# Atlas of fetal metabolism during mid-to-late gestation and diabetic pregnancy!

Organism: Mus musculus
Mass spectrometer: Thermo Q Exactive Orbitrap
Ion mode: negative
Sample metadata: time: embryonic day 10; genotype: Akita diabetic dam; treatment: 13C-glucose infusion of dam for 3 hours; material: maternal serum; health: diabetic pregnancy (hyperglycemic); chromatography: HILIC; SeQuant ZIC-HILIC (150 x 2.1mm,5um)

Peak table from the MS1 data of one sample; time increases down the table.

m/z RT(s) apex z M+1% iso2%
205.036 398 2.0e5 - - -
212.784 398 1.9e5 - - -
218.777 398 1.6e5 - - -
402.779 398 1.3e5 - - -
404.777 398 9.9e4 - - -
332.858 398 8.8e4 - - -
330.860 398 8.5e4 - - -
356.830 398 7.9e4 - - -
214.955 398 7.7e4 - - -
228.970 398 7.7e4 - - -
253.883 398 6.7e4 - - -
255.880 398 6.5e4 - - -
357.829 398 5.5e4 - - -
401.778 398 4.8e4 - - -
256.878 398 3.7e4 - - -
182.973 398 3.2e4 - - -
149.044 401 4.6e5 - - -
168.017 401 2.7e5 - - -
411.081 401 2.0e5 - - -
174.827 401 1.5e5 - - -
305.044 401 1.5e5 - - -
171.065 401 1.2e5 - - -
358.830 401 1.2e5 - - -
279.003 401 9.7e4 - - -
239.114 401 9.6e4 - - -
216.954 401 8.7e4 - - -
124.013 401 6.1e4 - - -
269.014 401 6.0e4 - - -
360.827 401 5.9e4 - - -
185.020 401 5.7e4 - - -
203.091 401 4.1e4 - - -
354.830 401 3.7e4 - - -
359.156 401 2.8e4 - - -
168.835 405 4.6e5 - - -
172.828 405 4.2e5 - - -
330.917 405 2.5e5 1 33 47
202.996 405 2.4e5 - - -
182.824 405 1.9e5 - - -
166.997 405 1.7e5 - - -
312.907 405 1.5e5 - - -
448.130 405 1.5e5 - - -
285.044 405 1.4e5 - - -
180.826 405 1.2e5 - - -
290.006 405 1.2e5 - - -
292.004 405 1.1e5 - - -
140.871 405 1.1e5 - - -
130.956 405 1.0e5 - - -
288.908 405 9.5e4 - - -
269.062 405 9.3e4 - - -
267.991 405 9.3e4 - - -
184.822 405 9.0e4 - - -
314.904 405 7.4e4 - - -
204.994 405 7.3e4 - - -
282.118 405 6.5e4 - - -
176.825 405 4.6e4 - - -
224.001 405 4.4e4 - - -
349.961 405 3.8e4 - - -
257.997 405 3.8e4 - - -
242.102 405 3.7e4 - - -
247.092 408 3.4e5 - - -
138.874 408 3.0e5 - - -
181.070 408 2.9e5 1 14 -
136.876 408 2.7e5 - - -
348.086 408 2.7e5 - - -
223.067 408 2.3e5 - - -
286.911 408 2.2e5 - - -
209.933 408 1.9e5 - - -
366.048 408 1.7e5 - - -
173.007 408 1.6e5 - - -
130.888 408 1.6e5 - - -
368.046 408 1.6e5 - - -
334.023 408 1.6e5 - - -
335.026 408 1.5e5 - - -
364.033 408 1.4e5 - - -
128.890 408 1.4e5 - - -
110.974 408 1.3e5 - - -
361.005 408 1.2e5 - - -
333.028 408 1.2e5 - - -
336.038 408 1.2e5 - - -
338.036 408 1.2e5 - - -
294.086 408 1.1e5 - - -
362.955 408 1.0e5 - - -
364.952 408 1.0e5 - - -
314.880 408 1.0e5 - - -
225.064 408 9.2e4 - - -
220.057 408 8.6e4 - - -
365.036 408 7.7e4 - - -
80.964 408 7.5e4 - - -
650.135 408 7.0e4 - - -
211.930 408 6.5e4 - - -
188.092 408 6.4e4 - - -
311.882 408 6.1e4 - - -
213.076 408 6.0e4 - - -
132.885 408 5.9e4 - - -
310.880 408 5.9e4 - - -
196.832 408 5.6e4 - - -
232.923 408 5.3e4 - - -
308.097 411 4.9e5 1 17 -
114.029 411 3.4e5 - - -
292.089 411 3.3e5 - - -
